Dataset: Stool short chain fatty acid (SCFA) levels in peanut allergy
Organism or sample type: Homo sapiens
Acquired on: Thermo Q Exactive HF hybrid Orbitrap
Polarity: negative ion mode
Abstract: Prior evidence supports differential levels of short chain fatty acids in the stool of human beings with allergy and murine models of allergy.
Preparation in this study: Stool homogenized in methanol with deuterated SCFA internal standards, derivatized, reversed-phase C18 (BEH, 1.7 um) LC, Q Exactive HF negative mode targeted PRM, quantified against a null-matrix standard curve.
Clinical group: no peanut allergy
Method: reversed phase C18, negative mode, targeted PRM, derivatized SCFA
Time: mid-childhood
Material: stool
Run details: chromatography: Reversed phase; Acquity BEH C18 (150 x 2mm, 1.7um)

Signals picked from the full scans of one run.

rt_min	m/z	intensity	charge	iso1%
6.40	173.083	2.0e4	-	-
6.41	269.116	1.0e4	-	-
6.42	174.996	1.1e4	-	-
6.42	294.129	1.1e4	-	-
6.42	242.068	1.2e4	-	-
6.42	188.046	1.2e4	-	-
6.42	249.099	9.9e3	-	-
6.42	284.141	2.7e4	-	-
6.43	229.073	1.1e4	-	-
6.43	256.084	1.3e4	-	-
6.43	195.977	1.1e4	-	-
6.43	202.038	1.1e4	-	-
6.43	188.023	1.1e4	-	-
6.43	221.104	1.1e4	-	-
6.44	258.071	1.2e4	-	-
6.44	173.083	2.1e4	-	-
6.44	322.887	1.1e4	-	-
6.45	264.935	1.2e4	-	-
6.46	173.083	2.0e4	-	-
6.46	189.923	1.0e4	-	-
6.47	421.046	2.3e4	-	-
6.47	282.073	1.1e4	-	-
6.48	205.937	3.2e4	-	-
6.50	266.078	2.0e4	-	-
6.50	211.061	1.1e4	-	-
6.51	174.996	1.2e4	-	-
6.51	219.845	1.1e4	-	-
6.51	353.896	2.9e4	-	-
6.52	223.902	1.1e4	-	-
6.54	181.937	1.0e4	-	-
6.55	265.890	2.2e4	-	-
6.55	293.885	1.0e4	-	-
6.55	173.083	2.1e4	-	-
6.55	202.038	1.1e4	-	-
6.55	216.830	1.0e4	-	-
6.57	174.997	1.1e4	-	-
6.57	242.068	1.1e4	-	-
6.58	176.065	1.2e4	-	-
6.60	173.083	1.8e4	-	-
6.61	208.934	3.6e4	-	-
6.61	193.815	1.3e4	-	-
6.61	253.955	1.1e4	-	-
6.62	174.997	1.1e4	-	-
6.62	189.923	1.0e4	-	-
6.64	173.083	2.0e4	-	-
6.64	257.079	1.0e4	-	-
6.64	152.082	1.0e4	-	-
6.64	286.106	9.9e3	-	-
6.67	206.057	2.3e4	-	-
6.68	266.078	1.9e4	-	-
6.68	223.900	1.0e4	-	-
6.68	247.924	2.1e4	-	-
6.68	174.996	1.2e4	-	-
6.68	492.182	2.9e4	-	-
6.68	173.083	1.7e4	-	-
6.69	171.831	2.4e4	-	-
6.73	218.068	4.3e4	-	-
6.73	199.062	3.0e4	-	-
6.73	158.035	3.0e4	-	-
6.73	235.084	3.0e4	-	-
6.73	172.051	2.7e4	-	-
6.73	173.083	2.6e4	-	-
6.73	213.089	2.6e4	-	-
6.73	245.079	1.9e4	-	-
6.73	285.111	1.7e4	-	-
6.73	231.089	1.7e4	-	-
6.73	249.099	1.6e4	-	-
6.73	289.106	1.6e4	-	-
6.73	274.095	1.5e4	-	-
6.73	174.041	1.5e4	-	-
6.73	225.099	1.5e4	-	-
6.73	267.100	1.5e4	-	-
6.73	195.052	1.5e4	-	-
6.73	161.011	1.5e4	-	-
6.73	301.106	1.4e4	-	-
6.73	227.068	1.4e4	-	-
6.73	256.084	1.4e4	-	-
6.73	257.079	1.3e4	-	-
6.73	215.057	1.3e4	-	-
6.73	188.046	1.3e4	-	-
6.73	261.111	1.3e4	-	-
6.73	158.072	1.3e4	-	-
6.73	180.957	1.2e4	-	-
6.73	198.088	1.2e4	-	-
6.73	226.083	1.2e4	-	-
6.73	202.039	1.2e4	-	-
6.73	276.110	1.2e4	-	-
6.73	287.090	1.2e4	-	-
6.73	221.104	1.1e4	-	-
6.73	204.077	1.1e4	-	-
6.73	242.068	1.1e4	-	-
6.73	192.052	1.1e4	-	-
6.73	220.072	1.1e4	-	-
6.73	256.095	1.1e4	-	-
6.73	294.111	1.1e4	-	-
6.73	184.028	1.1e4	-	-
6.73	222.099	1.1e4	-	-
6.73	251.079	1.0e4	-	-
6.73	270.111	1.0e4	-	-
6.73	152.082	1.0e4	-	-
6.73	203.068	1.0e4	-	-
6.73	204.052	1.0e4	-	-
6.73	277.106	1.0e4	-	-
6.74	239.087	1.1e4	-	-
6.74	174.996	1.2e4	-	-
6.75	362.100	2.2e4	-	-
6.76	316.094	2.3e4	-	-
6.76	212.094	1.6e4	-	-
6.76	208.837	1.0e4	-	-
6.76	280.094	1.6e4	-	-
6.77	211.046	1.6e4	-	-
6.78	247.084	1.0e4	-	-
6.78	173.083	2.2e4	-	-
6.79	182.921	2.5e4	-	-
6.80	205.937	2.7e4	-	-
6.81	432.237	2.6e4	1	29
6.81	386.231	2.3e4	-	-
6.81	188.023	1.1e4	-	-
6.81	229.073	1.0e4	-	-
6.82	174.997	1.1e4	-	-
6.84	173.083	1.7e4	-	-
6.85	307.891	1.1e4	-	-
6.85	382.087	1.4e4	-	-
6.86	169.833	6.1e4	-	-
6.86	171.831	2.4e4	-	-
6.86	304.071	4.6e4	-	-
6.86	306.068	1.6e4	-	-
6.87	173.083	1.5e4	-	-
6.87	174.997	1.1e4	-	-
6.88	292.131	1.1e4	-	-
6.88	173.083	2.7e4	-	-
6.88	189.923	1.1e4	-	-
6.89	208.931	2.3e4	-	-
6.89	174.914	1.3e4	-	-
6.91	319.105	1.3e4	-	-
6.91	176.065	1.1e4	-	-
6.91	282.129	3.7e4	-	-
6.91	223.074	1.1e4	-	-
6.92	156.056	1.5e4	-	-
6.92	227.068	1.1e4	-	-
6.92	202.038	1.1e4	-	-
6.92	257.079	1.1e4	-	-
6.92	215.093	1.0e4	-	-
6.92	253.094	1.0e4	-	-
6.93	174.996	1.1e4	-	-
6.93	239.105	1.1e4	-	-
6.94	162.030	1.8e4	-	-
6.94	208.084	1.4e4	-	-
6.94	188.082	1.0e4	-	-
6.94	236.087	1.5e4	-	-
6.95	182.921	2.4e4	-	-
6.95	168.835	1.1e4	-	-
6.95	247.084	1.0e4	-	-
6.96	362.941	1.1e4	-	-
6.97	267.848	2.0e4	-	-
6.97	165.030	1.3e4	-	-
6.97	196.921	1.1e4	-	-
6.97	222.885	9.9e3	-	-
6.97	180.923	6.3e4	-	-
6.97	250.887	1.2e4	-	-
6.98	206.057	4.9e4	-	-
6.98	190.038	1.2e4	-	-
6.99	325.117	2.4e4	-	-
6.99	232.764	2.2e4	-	-
6.99	252.916	1.4e4	-	-
6.99	163.846	1.1e4	-	-
6.99	252.063	1.4e4	-	-
6.99	151.039	1.1e4	-	-
6.99	177.844	1.0e4	-	-
6.99	161.849	1.0e4	-	-
6.99	269.116	1.4e4	-	-
6.99	183.052	1.4e4	-	-
6.99	160.982	1.4e4	-	-
6.99	372.902	1.3e4	-	-
6.99	289.890	1.1e4	-	-
6.99	289.106	1.1e4	-	-
6.99	204.937	1.1e4	-	-
6.99	235.991	1.0e4	-	-
7.00	302.899	1.4e4	-	-
7.00	186.933	1.4e4	-	-
7.00	199.006	1.3e4	-	-
7.00	255.026	1.1e4	-	-
7.01	182.921	3.2e4	-	-
7.01	198.117	2.5e4	-	-
7.01	427.017	1.6e4	-	-
7.01	234.158	1.4e4	-	-
7.01	191.013	1.3e4	-	-
7.01	219.862	1.3e4	-	-
7.01	164.895	1.1e4	-	-
7.01	282.095	2.3e4	-	-
7.01	176.951	1.3e4	-	-
7.01	166.942	1.1e4	-	-
7.02	198.112	3.9e4	-	-
7.02	320.024	3.5e4	-	-
7.02	226.073	2.7e4	-	-
7.02	176.082	2.5e4	-	-
7.02	159.893	1.9e4	-	-
7.02	252.075	1.8e4	-	-
7.02	383.017	1.8e4	-	-
7.02	253.084	1.7e4	-	-
